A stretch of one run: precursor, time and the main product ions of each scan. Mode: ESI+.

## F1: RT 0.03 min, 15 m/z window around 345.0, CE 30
>50%:
312.901,330.912
15-50%:
178.971,222.961,268.911,274.922,284.906,302.917,328.947,340.896

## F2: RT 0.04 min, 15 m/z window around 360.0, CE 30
>50%:
284.955,328.945
15-50%:
55.935,222.960,243.904,314.867,344.877,346.956,352.846,357.900

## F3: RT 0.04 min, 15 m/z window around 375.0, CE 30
>50%:
312.901,314.867,352.847,368.892
15-50%:
55.935,268.911,296.857,330.912,370.856,372.869

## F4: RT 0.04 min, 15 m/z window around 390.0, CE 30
>50%:
55.935,149.023,312.902,344.886,368.891,378.928
15-50%:
328.945,330.915,352.846,388.916

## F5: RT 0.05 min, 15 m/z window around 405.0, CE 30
>50%:
344.886,356.886,400.875
15-50%:
55.935,314.868,328.946,352.846,360.929,388.920,402.946

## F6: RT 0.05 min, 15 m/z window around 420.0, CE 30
>50%:
55.935,71.086,149.023,342.920,360.929,384.829,416.920
15-50%:
314.868,352.847,368.893

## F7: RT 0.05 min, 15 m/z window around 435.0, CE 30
>50%:
344.886,356.885,416.920,418.885
15-50%:
55.935,360.930,384.829,400.876,429.828,434.929

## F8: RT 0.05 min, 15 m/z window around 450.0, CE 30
>50%:
55.935,303.883,416.919,424.777,445.872
15-50%:
344.885,356.886,360.931,418.884,444.797

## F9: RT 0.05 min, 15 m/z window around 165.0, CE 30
>50%:
72.081,72.938,90.948,105.935,123.945,158.990
15-50%:
55.935,97.008,111.023,125.003

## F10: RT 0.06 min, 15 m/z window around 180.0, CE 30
>50%:
125.003,173.006,174.985
15-50%:
90.948,97.008,111.023,139.018,150.951,158.990,168.974

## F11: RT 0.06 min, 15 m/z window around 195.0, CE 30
>50%:
168.974,174.985,184.969,189.000,194.966
15-50%:
125.002,158.990,166.971,190.957
<15%:
150.977

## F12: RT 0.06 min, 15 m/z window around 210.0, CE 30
>50%:
196.932
15-50%:
178.971,186.948,194.966,203.016
<15%:
55.935,189.000,190.957,208.955,208.982

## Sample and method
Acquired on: Thermo Q Exactive Orbitrap
Method: positive ion mode, C18 reversed phase
Material: small molecule standard mixes
Run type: standard
Sample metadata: chromatography: Reversed phase; Thermo Hypersil GOLD aQ C18 (100 x 2.1mm,1.9um); pulldowngroup: standards
Title: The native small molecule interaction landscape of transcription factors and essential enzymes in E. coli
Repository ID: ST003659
